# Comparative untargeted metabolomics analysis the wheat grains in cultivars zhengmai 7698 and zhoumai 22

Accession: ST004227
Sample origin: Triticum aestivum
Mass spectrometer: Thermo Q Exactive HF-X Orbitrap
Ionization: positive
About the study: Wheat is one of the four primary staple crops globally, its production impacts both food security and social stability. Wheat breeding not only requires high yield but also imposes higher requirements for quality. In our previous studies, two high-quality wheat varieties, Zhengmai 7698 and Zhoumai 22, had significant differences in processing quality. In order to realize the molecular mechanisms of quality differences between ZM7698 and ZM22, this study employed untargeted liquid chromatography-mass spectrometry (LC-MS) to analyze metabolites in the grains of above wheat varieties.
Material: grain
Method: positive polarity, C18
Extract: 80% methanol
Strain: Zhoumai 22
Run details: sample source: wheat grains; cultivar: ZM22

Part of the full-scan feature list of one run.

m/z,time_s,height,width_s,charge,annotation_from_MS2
291.145,308,3.3e7,5,1,
531.169,310,4.9e7,6,1,
323.171,310,6.4e7,5,1,
164.034,310,5.0e7,5,1,
528.133,311,7.9e7,5,1,
303.145,311,4.9e7,5,1,
321.156,311,3.7e7,5,1,
298.097,312,4.1e7,5,1,5'-methylthioadenosine; C11H15N5O3S [M+H]+
229.155,312,3.9e7,8,1,
159.091,313,3.6e7,2,-,C10H11N2+
117.057,314,1.0e8,2,1,
160.076,314,4.1e7,2,1,
441.100,314,3.0e7,5,1,
337.187,314,1.0e8,5,1,
307.176,314,9.2e7,5,1,
188.071,315,4.9e9,5,1,
205.097,315,2.3e9,5,1,C11H13N2O2+
146.060,315,5.9e8,5,1,
144.081,315,5.2e8,5,1,
118.065,315,5.0e8,5,1,C8H8N+
170.060,315,1.9e8,5,1,
143.073,315,1.1e8,5,1,
227.079,315,1.0e8,5,1,
142.065,315,7.1e7,5,1,
409.187,315,3.7e7,4,1,C22H25N4O4+
159.092,315,2.5e8,5,1,C10H11N2+
132.081,315,1.7e8,5,1,
115.054,315,8.6e7,5,1,
130.065,315,6.8e7,4,1,
160.076,315,5.4e7,3,1,
174.092,315,3.3e7,5,1,
697.281,315,3.0e7,4,1,
515.174,316,5.3e7,5,1,
347.131,317,9.1e7,5,1,
369.116,317,4.2e7,6,1,
513.158,318,4.7e7,5,1,
335.171,318,3.8e7,5,1,
305.161,319,1.1e8,5,1,C15H21N4O3+
130.159,319,3.5e7,5,1,
565.155,320,3.4e8,5,1,C26H29O14+
587.137,320,1.5e8,5,1,
547.145,320,3.3e7,5,1,
468.250,322,3.8e7,5,1,C26H34N3O5+
425.265,322,3.0e7,10,1,
455.116,323,1.4e8,5,1,
185.081,323,7.4e7,5,1,
433.134,323,3.5e7,5,1,C18H25O12+
635.195,323,3.5e7,5,1,C28H36NaO15+
559.179,324,3.5e7,6,1,
249.112,325,7.5e7,5,1,
605.221,325,6.6e7,5,1,
347.131,325,1.4e8,5,1,C13H24NaO9+
589.190,325,4.3e7,6,1,C27H34NaO13+
381.152,326,3.4e7,5,1,
409.183,327,1.8e8,7,1,
317.121,328,1.6e8,6,1,
390.116,328,5.7e7,5,1,C17H21NNaO8+
439.158,328,4.5e7,6,1,
495.184,329,3.8e7,5,1,
463.124,329,3.2e7,4,1,
401.160,329,3.1e7,6,1,
138.055,329,5.0e7,5,1,
689.206,329,4.2e7,4,1,C31H38NaO16+
395.095,330,7.1e7,4,1,
411.286,330,4.0e7,8,1,
427.280,330,3.3e7,17,1,C22H39N2O6+
449.263,330,3.1e7,16,1,
375.126,331,1.4e8,4,1,
413.301,331,3.1e7,8,1,C22H41N2O5+
409.111,331,8.5e7,5,1,
467.153,331,5.5e7,5,1,
617.185,332,3.2e7,5,1,
153.055,333,6.6e7,4,1,
177.055,335,5.3e7,6,1,
207.065,337,1.3e8,14,1,C11H11O4+
415.267,337,9.0e7,9,1,
247.131,338,4.5e7,8,1,
307.115,338,3.2e7,4,1,
423.163,339,3.9e7,5,1,
208.131,340,3.6e7,4,1,
431.251,340,5.8e7,6,1,
409.270,340,3.6e7,9,1,
331.136,341,8.1e7,5,1,
413.251,341,3.8e7,30,1,
393.275,341,3.6e7,19,1,
415.257,342,3.1e7,6,1,
183.063,342,7.4e7,4,1,
219.099,342,4.7e7,5,1,
559.309,342,4.2e7,11,1,
169.120,343,3.2e7,4,1,
197.118,343,3.0e7,5,1,
249.146,344,3.5e7,6,1,
395.291,349,3.1e7,9,1,
211.094,350,1.1e8,4,1,
885.242,351,4.4e7,5,1,
419.288,352,4.5e7,6,1,
397.306,352,3.6e7,7,1,
197.079,352,7.0e7,4,1,
227.125,352,3.7e7,4,1,
173.086,353,7.2e7,5,1,
167.104,353,6.2e7,4,1,
199.131,353,3.1e7,4,1,
397.256,354,7.7e7,22,1,
149.012,355,5.2e7,41,-,
631.330,356,8.7e7,8,1,
217.047,356,8.3e7,4,1,
163.039,356,4.9e7,4,1,
433.268,356,4.2e7,21,1,
399.272,356,1.4e8,12,1,
185.115,356,1.2e8,4,1,
417.272,356,5.3e7,6,1,
359.269,356,3.1e7,5,1,
629.314,357,3.4e7,10,1,
545.330,358,1.0e8,6,1,
775.372,359,4.1e7,8,1,
543.314,359,9.1e7,9,1,C26H48NaO10+
773.356,359,4.5e7,8,1,
615.335,363,7.9e7,5,1,
236.162,363,3.2e7,4,1,
613.319,363,4.7e7,5,1,
529.335,366,8.5e7,5,1,
527.319,366,7.6e7,5,1,C26H48NaO9+
268.188,368,3.1e7,4,1,
395.240,369,4.3e7,21,-,
203.104,370,4.3e7,4,1,
188.201,371,2.4e8,4,1,C11H26NO+
149.012,371,7.9e7,16,-,
401.288,372,3.4e7,8,1,
427.267,373,4.8e7,9,1,
423.319,373,3.1e7,4,1,
227.125,373,1.3e8,4,1,
241.141,373,3.4e7,5,1,
351.214,374,7.1e7,12,1,
383.276,376,2.5e8,6,1,
149.012,377,7.9e7,2,-,
381.261,378,2.7e8,7,1,
355.245,378,5.4e7,5,1,
245.078,379,8.1e7,4,1,
144.138,379,4.5e7,4,1,
377.280,379,4.3e7,6,1,
266.173,379,4.3e7,4,1,
439.314,380,3.2e7,4,1,
525.303,380,3.1e7,11,1,C26H46NaO9+
282.204,380,4.2e7,3,1,
221.115,380,4.0e7,4,1,
245.115,381,5.1e7,4,1,
417.273,381,4.0e7,3,1,
353.230,382,1.4e8,8,1,
401.277,382,6.8e7,3,1,
116.986,382,5.1e7,38,-,
395.290,382,3.7e7,4,1,
241.177,382,3.5e7,3,1,
379.295,382,2.3e8,5,1,
149.012,382,8.4e7,8,-,
361.285,382,7.3e7,4,1,C22H37N2O2+
398.241,383,1.2e9,5,1,
376.259,383,4.2e8,4,1,
773.493,383,5.8e7,4,1,
393.286,383,3.6e7,4,1,
105.070,383,3.5e7,3,1,
795.334,384,2.0e8,5,1,
135.080,384,1.4e8,5,1,
471.132,384,6.1e7,5,1,
784.414,384,3.7e7,3,1,
409.161,384,3.3e9,6,1,
387.180,384,5.5e8,5,1,
404.207,384,8.0e7,6,1,C22H30NO6+
425.136,386,1.9e8,8,1,
379.245,386,3.7e7,19,-,
367.282,386,3.4e7,5,1,
365.266,387,3.8e7,6,1,
158.154,389,3.3e7,3,1,C9H20NO+
264.193,389,7.0e7,4,1,
531.258,390,3.4e7,4,1,
263.056,390,5.4e7,13,-,
395.290,390,3.6e7,5,1,
361.285,393,7.5e7,4,1,
379.295,393,2.5e8,4,1,
401.277,393,1.6e8,4,1,
149.012,393,1.0e8,10,-,
335.183,393,4.3e7,4,1,
397.305,394,3.2e7,5,1,
403.293,396,7.6e7,4,1,
381.311,396,7.0e7,4,1,C22H41N2O3+
333.167,397,6.5e7,5,1,
318.300,397,3.0e8,5,1,
362.326,397,8.0e7,4,1,
340.282,397,5.5e7,3,1,
274.274,398,9.3e8,5,1,
296.256,398,7.5e7,5,1,
183.081,398,3.2e7,3,1,C13H11O+
259.094,398,1.6e8,4,1,
333.203,398,1.2e8,6,1,
163.039,398,4.4e7,5,1,
450.290,399,5.2e7,4,1,C31H36N3+
335.219,400,5.5e7,5,1,
149.012,401,1.1e8,9,-,
331.188,401,7.6e7,5,1,
230.248,403,5.3e7,4,1,
464.306,403,3.4e7,5,1,
437.193,404,3.3e9,6,1,
415.211,404,6.2e8,5,1,
288.289,404,3.7e8,4,1,
851.397,404,1.9e8,4,1,
119.086,404,1.2e8,5,1,
149.096,404,1.2e8,4,1,
432.238,404,7.4e7,6,1,
499.163,404,5.6e7,5,1,
409.126,404,4.8e7,5,1,(9-acetyloxy-8;8-dimethyl-2-oxo-9;10-dihydropyrano[2;3-f]chromen-10-yl) (Z)-2-methylbut-2-enoate; C21H22O7 [M+Na]+
453.167,405,2.2e8,8,1,
409.256,405,8.3e7,5,1,
426.373,405,4.3e7,4,1,
116.986,407,6.5e7,24,-,
287.162,407,3.0e7,5,1,
381.311,409,8.6e7,4,1,
403.293,409,5.3e7,5,1,
304.284,409,3.0e7,4,1,
244.263,410,5.1e7,4,1,C15H34NO+
478.321,411,2.9e9,5,1,
195.102,411,4.1e7,4,1,
409.126,412,3.0e7,5,1,C21H22O7 [M+Na]+
239.162,413,1.6e8,4,1,
288.289,414,2.5e8,5,1,
411.271,414,4.5e8,5,1,
337.234,415,2.6e8,4,1,
279.232,415,3.5e7,5,1,
359.217,415,3.4e7,4,1,
304.284,417,1.0e8,4,1,
149.012,417,1.2e8,15,-,
116.986,417,7.4e7,18,-,
251.125,417,6.4e7,4,1,C12H20NaO4+
172.170,418,1.7e8,4,1,
194.152,418,6.6e7,4,1,
428.389,418,3.5e7,5,1,
244.264,418,3.2e7,5,1,
149.012,420,1.3e8,11,-,
292.225,423,3.3e7,5,1,
337.075,424,9.5e7,5,1,
515.262,427,3.3e8,5,1,
335.219,430,1.1e8,7,1,
337.234,432,2.8e8,4,1,
391.245,432,6.0e7,5,1,
359.217,432,3.6e7,5,1,
338.266,435,4.5e7,10,1,
235.169,436,5.7e7,5,1,
316.225,436,6.4e7,20,1,C18H31NNaO2+
316.321,437,8.7e7,4,1,
249.185,438,3.0e7,4,1,
267.157,440,1.4e8,5,1,
334.235,440,5.9e7,8,1,
316.285,440,4.1e7,9,1,
186.185,441,4.6e7,4,1,
149.012,442,1.3e8,17,-,
441.224,449,1.7e8,6,1,
316.321,449,4.2e7,4,1,
300.290,449,3.4e7,4,1,
322.272,449,3.1e7,4,1,
393.261,450,1.5e8,6,1,
315.193,450,3.0e7,6,1,
391.245,451,7.3e7,6,1,
301.141,452,6.4e8,9,1,
320.256,452,3.2e8,6,1,
163.039,452,4.2e7,8,1,
280.263,452,3.7e7,6,1,
317.209,453,1.3e8,5,1,
277.216,453,5.0e7,5,1,C18H29O2+
149.023,453,4.7e7,9,1,
332.316,453,3.0e7,4,1,C19H42NO3+
149.012,457,1.4e8,10,-,
340.282,457,1.0e8,4,1,
318.300,457,1.4e8,4,1,
293.209,458,5.6e7,7,1,
318.240,460,7.3e8,8,1,
149.012,461,1.4e8,25,-,
336.251,461,7.4e7,7,1,
296.258,461,5.1e7,8,1,
411.093,462,9.0e7,5,1,
116.986,463,8.1e7,110,-,
278.248,463,4.3e7,8,1,C18H32NO+
325.227,465,7.7e7,4,1,C21H29N2O+
347.209,465,3.0e7,4,1,
320.256,466,2.5e8,6,1,
200.201,466,2.7e8,4,1,
222.183,466,1.3e8,4,1,
317.208,467,2.2e8,5,1,
369.261,468,5.7e7,5,1,
295.225,468,5.2e7,12,1,C18H31O3+
335.219,471,3.2e7,5,1,
393.261,471,7.4e7,9,1,
319.224,472,4.2e8,5,1,
279.232,472,1.3e8,5,1,
341.206,473,8.4e7,5,1,
324.287,474,4.3e7,4,1,
395.277,474,4.2e7,5,1,
302.305,474,3.6e7,4,1,
311.126,477,2.2e8,5,1,
425.214,477,1.0e8,5,1,
309.203,478,8.7e7,5,1,
293.209,480,3.4e7,5,1,
297.204,481,5.8e7,4,1,
699.356,481,4.1e7,4,1,
149.012,484,1.3e8,11,-,
597.412,486,3.2e7,18,1,
248.199,487,5.4e7,6,1,
295.224,489,7.1e7,5,1,
699.356,491,1.2e8,4,1,
395.277,491,3.1e7,5,1,
320.256,492,2.6e8,6,1,
377.341,494,4.8e7,18,-,C25H45O2+
298.214,495,4.7e7,7,1,
346.272,497,3.2e7,6,1,
321.240,499,3.9e8,5,1,
343.222,499,8.4e7,5,1,
319.224,499,1.2e8,8,1,
281.247,499,3.2e7,5,1,
537.303,500,5.8e7,4,1,
348.287,500,4.2e7,6,1,
540.306,506,3.7e7,5,1,
149.012,506,1.2e8,25,-,
485.112,507,5.9e7,5,1,
498.259,507,3.2e7,5,1,
701.371,510,4.5e8,4,1,
359.172,510,3.7e7,4,2,
274.214,510,2.5e8,11,1,
537.303,510,2.2e8,5,1,
252.232,510,6.6e7,11,1,
490.290,518,3.6e7,5,1,
344.256,519,1.0e8,4,1,
540.306,519,3.0e8,5,1,C26H48NNaO7P+
518.324,519,2.1e8,5,1,
701.371,520,1.6e9,5,1,
359.172,520,9.7e7,5,2,
263.237,520,4.6e7,5,1,C18H31O+
769.359,520,3.2e7,5,1,
355.284,520,3.1e7,4,1,
228.232,522,6.8e8,4,1,C14H30NO+
250.214,522,4.8e8,4,1,
149.012,525,1.0e8,4,-,
262.214,525,6.4e7,5,1,
240.232,525,3.8e7,5,1,
500.274,525,8.7e7,5,1,
478.293,525,5.0e7,5,1,
337.273,525,3.7e7,12,1,C21H37O3+
627.335,526,5.3e7,6,1,C30H52NaO12+
375.250,528,1.5e8,5,1,
149.012,528,1.1e8,3,-,
483.271,528,3.5e7,4,1,
321.240,528,7.1e7,5,1,
539.318,529,5.6e8,5,1,
447.287,530,5.5e7,5,1,
149.012,531,1.0e8,15,-,
278.248,532,1.7e8,8,1,C18H32NO+
261.221,532,4.2e7,14,1,C18H29O+
300.229,533,7.9e8,8,1,
226.952,533,3.0e7,60,1,
276.230,536,2.0e9,9,1,
325.235,536,4.9e8,5,1,
338.200,536,8.0e7,5,1,
219.211,536,3.1e7,8,1,
254.248,536,1.1e9,9,1,
353.268,536,6.7e7,5,1,
237.221,536,5.3e7,8,1,
116.986,536,4.8e7,7,-,
529.470,536,3.5e7,8,1,
375.250,537,8.3e8,5,1,
522.257,537,1.0e8,5,1,
457.232,537,4.2e7,6,1,
279.647,537,3.7e7,6,1,
483.248,537,3.6e7,6,1,
516.306,537,3.4e7,9,1,
542.321,537,6.8e8,6,1,
500.274,537,5.0e8,5,1,
520.339,537,4.9e8,6,1,
478.292,537,3.7e8,5,1,
610.309,537,4.9e7,6,1,
629.402,538,4.9e7,6,1,
539.318,540,2.3e9,5,1,
337.273,540,7.5e7,6,1,
263.237,540,7.2e7,5,1,C18H31O+
278.146,540,5.9e7,5,2,
355.284,540,4.5e7,5,1,C21H39O4+
544.264,540,3.7e7,5,1,
607.306,540,3.5e7,5,1,
376.319,540,3.5e7,6,1,
245.226,540,3.2e7,5,-,C18H29+
601.289,540,3.0e7,5,1,
677.371,541,2.4e8,5,1,
306.279,544,5.7e7,6,1,C20H36NO+
339.158,546,5.3e7,6,1,
149.012,546,9.8e7,7,-,
116.986,546,5.5e7,11,-,
531.270,546,3.2e7,6,1,
482.324,547,3.3e7,5,1,
504.306,548,5.0e7,5,1,
351.250,549,5.1e7,5,1,
346.271,549,7.8e8,4,1,
324.290,549,1.8e8,4,1,C20H38NO2+
264.230,549,7.3e7,4,1,
242.248,550,1.3e8,4,1,
279.647,550,1.4e8,6,2,
